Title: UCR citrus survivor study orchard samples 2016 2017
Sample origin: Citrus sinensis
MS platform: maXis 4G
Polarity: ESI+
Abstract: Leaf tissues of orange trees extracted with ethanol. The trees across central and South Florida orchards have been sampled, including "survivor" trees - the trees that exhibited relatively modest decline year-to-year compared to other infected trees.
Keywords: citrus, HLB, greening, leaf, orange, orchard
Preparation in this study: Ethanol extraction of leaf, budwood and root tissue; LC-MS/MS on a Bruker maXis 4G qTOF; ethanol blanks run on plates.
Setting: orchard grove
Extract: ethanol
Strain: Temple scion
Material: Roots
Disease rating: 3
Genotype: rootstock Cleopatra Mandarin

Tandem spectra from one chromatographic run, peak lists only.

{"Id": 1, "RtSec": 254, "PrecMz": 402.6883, "ms2": [[402.689,100],[130.064,13],[388.690,3],[353.156,2],[353.671,2],[339.158,1],[360.178,1],[332.149,1],[338.163,1],[170.060,1],[380.176,1],[247.124,1],[338.665,1],[395.695,1],[340.169,1],[389.197,1],[331.652,1],[331.144,1],[311.145,1],[131.066,1],[268.129,1],[255.106,1],[324.667,1],[159.090,1],[367.175,1],[394.177,1],[395.165,1],[313.101,1],[332.659,1],[350.125,1],[345.665,1],[228.063,1],[310.120,1]]}

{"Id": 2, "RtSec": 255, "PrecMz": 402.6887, "ms2": [[402.689,100],[130.063,6],[353.163,2],[388.691,1],[339.158,1],[353.659,1],[338.159,1],[389.196,1],[360.179,1],[337.153,1],[131.066,1],[170.058,1],[338.665,1],[332.152,1],[340.160,1],[276.122,1],[331.151,1]]}

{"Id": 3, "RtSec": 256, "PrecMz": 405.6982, "ms2": [[403.189,100],[403.692,39],[130.064,17],[404.193,7],[405.695,7],[389.191,5],[402.691,3],[170.058,3]]}

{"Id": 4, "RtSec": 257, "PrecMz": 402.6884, "ms2": [[402.688,100],[130.064,14],[388.690,4],[339.157,2],[353.156,2],[338.160,2],[389.192,2],[353.665,2],[380.181,1],[395.695,1],[289.128,1],[246.072,1],[331.651,1],[339.652,1],[360.182,1],[380.690,1],[282.081,1],[271.126,1],[170.057,1],[218.095,1],[302.136,1],[312.121,1],[353.109,1],[211.098,1],[288.139,1],[226.099,1],[281.052,1],[354.156,1],[332.152,1],[393.676,1],[282.115,1],[131.070,1],[358.714,1],[365.168,1],[261.114,1],[358.160,1]]}

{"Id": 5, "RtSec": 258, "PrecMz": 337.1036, "ms2": [[337.100,100],[282.093,15],[312.923,14],[327.155,14],[263.908,12],[251.098,11],[97.007,10],[205.006,9],[217.072,9],[284.965,9],[294.892,9],[295.072,8],[304.077,8],[335.182,8],[225.171,8],[229.078,8],[127.127,7],[302.013,7],[124.046,7],[273.023,7],[294.915,7],[314.925,7],[234.052,6],[296.065,6],[231.102,6],[335.222,6],[292.188,6],[121.100,5],[155.014,5],[294.968,5],[317.926,5],[145.046,5],[290.056,4],[319.930,4]]}

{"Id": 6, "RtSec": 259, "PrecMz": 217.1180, "ms2": [[217.117,100],[133.928,13],[184.041,13],[172.079,11],[161.033,10],[176.045,10],[170.036,8],[191.031,8],[202.053,8],[189.006,7],[199.095,7],[133.969,7],[153.090,7],[213.051,6],[161.832,4]]}

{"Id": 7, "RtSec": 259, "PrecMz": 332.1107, "ms2": [[332.109,100],[317.088,38],[302.064,14],[260.055,9],[318.089,9],[149.063,8],[274.068,7],[290.893,7],[242.043,6],[300.910,6],[147.119,5],[173.973,5],[149.025,5],[227.097,5],[316.060,5],[257.892,5],[193.121,4],[214.053,4],[231.028,4],[274.889,4],[302.105,4],[228.891,3],[272.908,3],[278.920,3],[303.076,3],[109.006,3],[228.063,3],[258.095,3],[301.057,3],[175.066,3],[265.064,3],[287.033,3],[205.014,3],[212.911,3],[231.054,3],[259.051,3]]}

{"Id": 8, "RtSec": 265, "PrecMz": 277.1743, "ms2": [[277.175,100],[234.950,24],[252.957,20],[226.033,9],[245.047,8],[229.995,7],[257.964,7],[99.986,7],[216.964,6],[253.957,6],[228.135,6],[84.962,4],[230.093,4],[224.087,4],[241.000,4],[172.963,4],[234.048,4],[235.028,4],[255.050,4],[198.930,4],[200.926,4],[260.065,4],[254.962,4],[123.046,3],[160.992,3],[208.927,3],[203.054,3],[219.175,3],[198.956,3],[257.134,3],[171.037,3],[258.922,3],[188.973,3],[216.937,3],[224.989,3],[191.084,2]]}

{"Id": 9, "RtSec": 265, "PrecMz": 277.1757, "ms2": [[277.174,100],[234.948,73],[229.994,24],[252.954,24],[216.940,23],[216.965,20],[198.955,20],[245.038,16],[271.971,15],[264.063,12],[258.964,11],[218.047,11],[257.955,10],[180.138,9],[248.010,9],[188.969,8],[235.039,8],[235.942,8],[160.919,7],[237.948,7],[238.939,7],[80.950,7],[165.132,7],[267.152,7],[250.937,7],[117.994,6],[193.934,6],[212.914,6],[213.919,6],[217.154,6],[272.058,6],[137.055,5],[253.967,5],[254.957,5],[235.002,5],[252.915,4]]}

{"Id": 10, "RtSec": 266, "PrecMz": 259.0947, "ms2": [[259.093,100],[229.049,17],[217.045,10],[234.937,10],[227.070,7],[230.056,7],[166.038,5],[203.039,5],[244.067,4],[198.921,4],[236.951,4],[187.221,3],[189.051,3],[216.922,3],[252.950,3],[227.034,3],[231.952,3],[124.029,3],[188.017,3],[203.067,3],[243.072,3],[237.946,3],[164.951,3],[165.051,3],[226.060,3],[81.005,2],[205.038,2],[162.028,2],[201.053,2],[248.938,2],[113.056,2],[235.938,2],[158.994,2],[209.075,2],[236.922,2],[244.914,2]]}

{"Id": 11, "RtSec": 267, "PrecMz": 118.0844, "ms2": [[118.084,100],[105.537,13],[115.506,10]]}

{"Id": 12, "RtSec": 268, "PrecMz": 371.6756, "ms2": [[371.675,100],[349.664,11],[340.656,7],[362.669,5],[350.165,3],[328.146,2],[298.147,2],[326.659,2],[285.131,2],[336.167,1],[330.169,1],[363.167,1],[249.116,1],[299.109,1],[279.132,1],[250.124,1],[292.126,1],[329.171,1],[307.114,1],[334.080,1],[248.080,1],[245.089,1],[286.098,1],[329.885,1],[178.128,1],[212.063,1],[234.034,1],[291.139,1],[100.965,1],[334.060,1],[341.158,1],[278.134,1],[282.133,1],[294.119,1],[327.168,1],[333.121,1]]}

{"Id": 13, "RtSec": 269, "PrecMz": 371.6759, "ms2": [[371.674,100],[349.660,18],[340.659,10],[354.883,10],[327.651,9],[362.668,9],[335.662,6],[307.675,6],[363.171,5],[327.158,5],[343.078,5],[354.163,5],[328.127,5],[286.086,4],[117.033,4],[295.916,4],[338.866,4],[199.062,4],[244.128,3],[272.886,3],[319.884,3],[350.163,3],[353.661,3],[327.050,3],[336.868,3],[177.043,3],[337.171,3],[169.066,3],[217.068,3],[260.080,3],[328.158,3],[191.026,3],[208.062,3],[267.056,3],[297.133,3],[207.057,3]]}

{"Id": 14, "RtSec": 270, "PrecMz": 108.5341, "ms2": [[98.510,100],[87.003,36],[107.017,12]]}

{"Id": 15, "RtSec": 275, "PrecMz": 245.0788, "ms2": [[245.077,100],[203.034,16],[191.033,14],[217.082,8],[230.058,7],[203.065,6],[190.056,5],[175.034,5],[211.084,4],[161.057,4],[171.049,4],[189.099,3],[229.047,3],[192.042,3],[187.013,3],[143.046,3],[147.043,3],[150.103,3],[161.092,3],[148.047,3],[239.936,3],[133.069,3],[135.044,3],[189.052,3],[155.058,3],[217.965,3],[177.052,2],[188.048,2],[204.045,2],[236.962,2],[124.078,2],[159.072,2],[154.078,2],[195.140,2],[198.009,2],[236.904,2]]}

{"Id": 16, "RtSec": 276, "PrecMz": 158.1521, "ms2": [[158.152,100],[125.002,27],[133.979,25],[106.991,13],[125.972,9],[146.075,9],[145.984,9],[124.971,8],[76.928,7],[136.010,7],[139.107,6],[78.996,6],[152.949,5],[111.968,5],[134.943,4]]}

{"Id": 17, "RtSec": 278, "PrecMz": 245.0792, "ms2": [[245.077,100],[217.090,15],[203.032,15],[230.050,12],[130.994,11],[189.052,11],[188.069,11],[214.069,10],[131.046,10],[200.973,10],[185.032,9],[243.115,9],[118.038,9],[210.071,9],[176.940,8],[191.057,8],[202.046,8],[137.021,7],[147.040,7],[203.066,7],[145.054,7],[159.035,7],[183.078,7],[192.038,7],[176.025,6],[181.070,6],[227.066,5],[229.039,5],[173.049,4]]}

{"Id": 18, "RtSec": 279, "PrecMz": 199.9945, "ms2": [[199.995,100],[176.979,45],[194.988,40],[158.002,35],[185.041,30],[175.969,29],[176.013,24],[176.040,16],[129.066,14],[157.047,14],[142.075,13],[144.088,13],[171.073,13],[198.056,13],[95.085,12],[106.994,12],[158.959,12],[174.986,12],[160.963,11],[157.962,11],[157.065,10],[171.124,10],[117.069,10],[122.024,10],[140.966,10],[146.991,9],[153.960,9],[141.958,9],[159.077,9],[181.982,9],[162.003,8],[172.101,8],[177.957,8],[193.970,8],[193.068,7],[158.067,6]]}

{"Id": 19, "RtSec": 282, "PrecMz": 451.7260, "ms2": [[451.725,100],[402.701,7],[437.728,6],[345.669,3],[319.153,3],[396.922,3],[315.140,3],[274.127,3],[432.320,3],[359.772,3],[388.891,3],[268.088,3],[180.071,2],[196.085,2],[205.076,2],[243.118,2],[310.150,2],[361.036,2],[403.206,2],[410.212,2],[222.096,2],[282.113,2],[438.217,2],[195.097,2],[296.081,2],[367.375,2],[371.168,2],[438.733,2],[294.145,2],[335.173,2],[337.169,2],[173.934,2],[238.109,2],[357.922,2],[442.721,2],[324.149,2]]}

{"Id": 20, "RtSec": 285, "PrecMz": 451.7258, "ms2": [[451.727,100],[402.707,11],[403.204,6],[130.065,4],[310.146,4],[437.727,4],[253.122,3],[319.157,3],[214.098,3],[438.224,3],[317.851,2],[303.953,2],[281.120,2],[382.040,2],[287.142,2],[400.150,2],[166.083,2],[429.905,2],[218.090,2],[294.151,2],[353.163,2],[241.128,2],[243.061,2],[406.129,2],[434.870,2],[213.093,2],[389.175,2],[443.728,2],[170.068,2],[208.085,2],[305.129,2],[304.179,2],[421.200,2],[250.132,2],[263.062,2],[350.658,2]]}

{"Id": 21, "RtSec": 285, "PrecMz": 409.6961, "ms2": [[409.697,100],[130.063,7],[360.182,2],[339.152,1],[395.695,1],[388.899,1],[170.058,1],[374.177,1],[345.174,1],[360.681,1],[370.881,1],[367.188,1],[291.065,1],[345.665,1],[400.688,1],[396.208,1],[212.088,1],[283.146,1],[318.145,1],[401.197,1],[373.677,1],[402.693,1],[267.139,1],[344.162,1],[387.692,1]]}

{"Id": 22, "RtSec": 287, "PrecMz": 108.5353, "ms2": [[98.510,100],[96.005,14],[97.513,13]]}

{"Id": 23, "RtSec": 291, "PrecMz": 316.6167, "ms2": [[282.092,100],[149.059,48],[273.088,36],[294.101,21],[291.097,15],[259.086,13],[260.106,11],[315.083,11],[268.093,9],[305.083,9],[212.085,7],[185.077,7],[189.003,7],[241.046,7],[254.056,7],[293.791,7],[162.044,6],[105.032,6],[145.096,6],[206.078,6],[270.908,6],[98.981,6],[155.085,6],[233.078,6],[283.094,6],[311.203,6],[182.042,6],[202.871,6],[203.970,6],[216.962,6],[228.059,6],[293.923,6],[267.913,5]]}

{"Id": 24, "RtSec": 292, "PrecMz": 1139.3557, "ms2": [[395.109,100],[767.232,30],[396.113,21],[768.237,12],[769.243,4],[397.114,3]]}

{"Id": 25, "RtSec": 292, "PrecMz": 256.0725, "ms2": [[195.137,100],[252.950,32],[234.938,26],[254.071,26],[205.047,25],[229.052,21],[236.034,20],[218.025,19],[232.000,17],[196.147,17],[230.922,17],[171.996,16],[204.039,16],[229.021,16],[232.148,16],[226.044,14],[151.110,13],[222.947,13],[149.132,12],[181.063,12],[191.133,12],[212.935,11],[244.062,11],[250.934,11],[138.106,11],[153.063,11],[213.042,11],[224.135,11],[128.059,11],[172.073,11],[218.228,11],[233.055,11],[125.097,10],[168.147,10],[180.007,10],[213.926,10]]}

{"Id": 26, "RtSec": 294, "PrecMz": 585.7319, "ms2": [[585.733,100],[130.063,10],[159.090,8],[170.059,6],[514.209,5],[131.065,5],[537.249,5],[400.154,4],[578.744,4],[86.095,4],[493.195,4],[529.183,4],[576.729,3],[159.070,3],[391.133,3],[450.179,3],[257.098,3],[578.256,3],[529.702,3],[577.233,3],[379.169,3],[528.202,3],[188.068,3],[559.201,3],[206.170,2],[582.360,2],[571.743,2],[206.011,2],[340.111,2],[358.103,2],[540.194,2],[394.150,2],[533.124,2],[533.210,2],[374.146,2],[376.071,2]]}

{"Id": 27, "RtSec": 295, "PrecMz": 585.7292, "ms2": [[585.734,100],[130.063,9],[514.214,6],[549.737,5],[340.122,4],[471.691,3],[522.209,3],[542.211,3],[498.697,3],[383.131,3],[577.304,3],[416.078,3],[397.350,3],[170.058,3],[528.226,3],[400.143,3],[429.759,3],[285.184,3],[468.799,3],[530.179,3],[326.108,3],[401.353,3],[414.179,2],[492.281,2],[577.734,2],[437.727,2],[567.232,2],[464.687,2],[477.189,2],[550.242,2],[572.224,2],[572.739,2],[413.131,2],[427.371,2],[537.947,2],[159.092,2]]}

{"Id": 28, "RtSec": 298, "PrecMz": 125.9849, "ms2": [[84.958,100]]}

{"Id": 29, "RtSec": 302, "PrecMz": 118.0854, "ms2": [[118.086,100],[118.121,11],[118.029,10],[117.960,7]]}

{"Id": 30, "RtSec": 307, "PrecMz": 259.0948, "ms2": [[259.093,100],[205.046,32],[252.952,25],[229.048,23],[234.937,16],[254.962,9],[227.071,8],[243.099,8],[191.034,7],[119.059,6],[189.062,5],[216.035,5],[84.942,5],[201.054,5],[203.069,4],[230.055,4],[252.062,4],[172.090,4],[174.024,4],[238.935,4],[217.056,3],[245.074,3],[178.998,3],[212.220,3],[213.050,3],[120.074,3],[149.060,3],[172.962,3],[190.019,3],[198.923,3],[204.990,3],[220.110,3],[228.073,3],[187.037,3],[188.071,3],[194.912,3]]}

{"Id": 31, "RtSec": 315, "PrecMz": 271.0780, "ms2": [[233.036,100],[242.044,68],[257.068,29],[244.026,27],[251.039,24],[252.056,22],[227.034,21],[263.045,17],[187.043,17],[236.015,15],[171.060,15],[260.077,15],[115.961,14],[239.053,14],[240.103,14],[255.058,14],[215.071,13],[190.016,13],[188.990,12],[204.016,12],[147.109,12],[247.996,12],[198.011,11],[180.998,11],[243.053,11],[213.016,10],[242.204,10],[136.939,10],[205.935,10],[222.017,9],[244.247,9],[246.896,9]]}

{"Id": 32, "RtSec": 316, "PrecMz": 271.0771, "ms2": [[233.039,100],[252.059,89],[202.991,80],[199.026,47],[251.036,47],[240.002,44],[240.123,42],[137.100,41],[205.046,38],[206.922,37],[213.042,37],[206.023,35],[227.042,35],[193.938,33],[241.018,32],[241.051,32],[256.262,32],[124.120,30],[183.070,30],[185.966,29],[187.995,29],[184.195,28],[249.052,28],[250.927,27],[235.098,25],[238.061,25],[246.061,25],[225.952,24],[230.917,24],[244.934,22],[261.102,18],[193.059,14]]}

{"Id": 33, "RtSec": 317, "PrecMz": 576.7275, "ms2": [[576.727,100],[187.093,37],[537.206,26],[130.062,24],[559.285,18],[245.134,17],[373.186,17],[169.085,11],[449.180,10],[365.094,10],[512.196,10],[507.192,9],[569.739,9],[538.215,8],[159.085,8],[467.200,8],[374.193,8],[497.889,7],[541.243,7],[518.728,7],[527.726,6],[475.689,5],[237.086,5],[570.724,5],[520.687,5],[560.284,5],[406.117,5],[505.714,5],[524.921,5],[381.106,5],[520.124,5],[391.664,5],[424.140,5],[450.868,5],[462.178,5],[336.050,4]]}

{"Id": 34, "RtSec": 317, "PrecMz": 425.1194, "ms2": [[425.115,100],[395.066,28],[365.093,17],[294.017,10],[330.885,10],[396.081,10],[324.365,9],[415.031,9],[324.846,9],[357.073,9],[368.878,8],[387.848,8],[400.341,8],[321.998,8],[415.011,8],[119.086,8],[313.208,8],[353.089,8],[372.688,8],[159.964,7],[224.965,7],[300.883,7],[366.119,7],[373.183,7],[383.006,7],[137.062,7],[151.094,7],[217.045,7],[80.946,7],[226.090,7],[318.939,7],[387.044,7],[300.030,6],[320.857,6],[365.027,6],[307.167,6]]}

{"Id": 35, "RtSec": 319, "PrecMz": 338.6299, "ms2": [[337.104,100],[243.092,43],[98.973,37],[158.011,36],[234.085,34],[176.023,32],[273.108,25],[116.983,23],[225.090,19],[221.099,17],[134.997,16],[81.034,16],[252.099,15],[313.068,14],[287.129,13],[265.089,13],[140.000,13],[255.094,12],[282.088,12],[215.103,12],[220.095,11],[181.017,11],[180.088,10],[228.088,10],[229.111,10],[327.085,10],[216.092,10],[216.109,10],[259.104,10],[285.115,10],[299.084,9],[143.084,9],[281.070,9],[311.053,9],[264.099,9],[236.114,9]]}

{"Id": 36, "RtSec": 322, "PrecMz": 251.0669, "ms2": [[251.064,100],[248.939,14],[232.057,12],[218.047,9],[188.004,9],[234.952,9],[231.116,9],[235.206,8],[136.121,8],[225.031,8],[200.110,7],[219.089,7],[176.080,6],[217.939,6],[245.963,6],[118.919,6],[158.926,6],[194.078,6],[235.946,6],[134.943,6],[205.946,6],[206.027,6],[227.066,6],[230.085,4],[231.087,4],[185.002,3]]}

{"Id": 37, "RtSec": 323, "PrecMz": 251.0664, "ms2": [[251.065,100],[121.098,7],[154.939,4],[201.021,4],[239.983,3],[181.079,3],[204.014,3],[192.970,2]]}

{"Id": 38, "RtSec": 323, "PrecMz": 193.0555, "ms2": [[170.039,100],[179.045,48],[193.054,27],[161.031,15],[152.032,15],[155.083,12],[184.058,11],[153.067,11],[157.063,10],[170.007,10],[121.014,10],[165.160,10],[176.009,9],[135.045,9],[170.994,8],[191.049,8],[149.083,7],[161.097,7],[159.077,7],[184.038,6],[141.067,6],[168.056,6],[165.063,6],[177.125,6],[183.080,5]]}

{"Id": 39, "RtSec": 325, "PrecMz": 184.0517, "ms2": [[170.040,100],[179.045,96],[182.051,43],[161.033,41],[142.986,30],[177.980,24],[173.043,22],[141.954,20],[124.032,17],[163.963,16],[113.956,15],[156.975,15],[152.953,14],[143.024,13],[159.967,13],[172.963,13],[133.979,12],[156.046,12],[125.978,11],[141.066,11],[165.124,11],[160.956,11],[174.975,11],[156.133,10],[117.979,10],[128.062,9],[138.107,8],[163.121,8],[178.975,8],[139.053,7]]}

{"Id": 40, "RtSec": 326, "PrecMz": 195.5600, "ms2": [[170.039,100],[193.056,45],[161.034,32],[179.046,18],[182.047,12],[152.032,11],[181.041,6],[174.970,5],[139.075,5],[171.041,5],[191.053,5],[155.083,5],[157.063,5],[123.032,4],[146.027,3],[172.038,3],[133.030,3],[186.843,3],[95.084,3],[160.024,3],[173.032,3],[154.073,3]]}
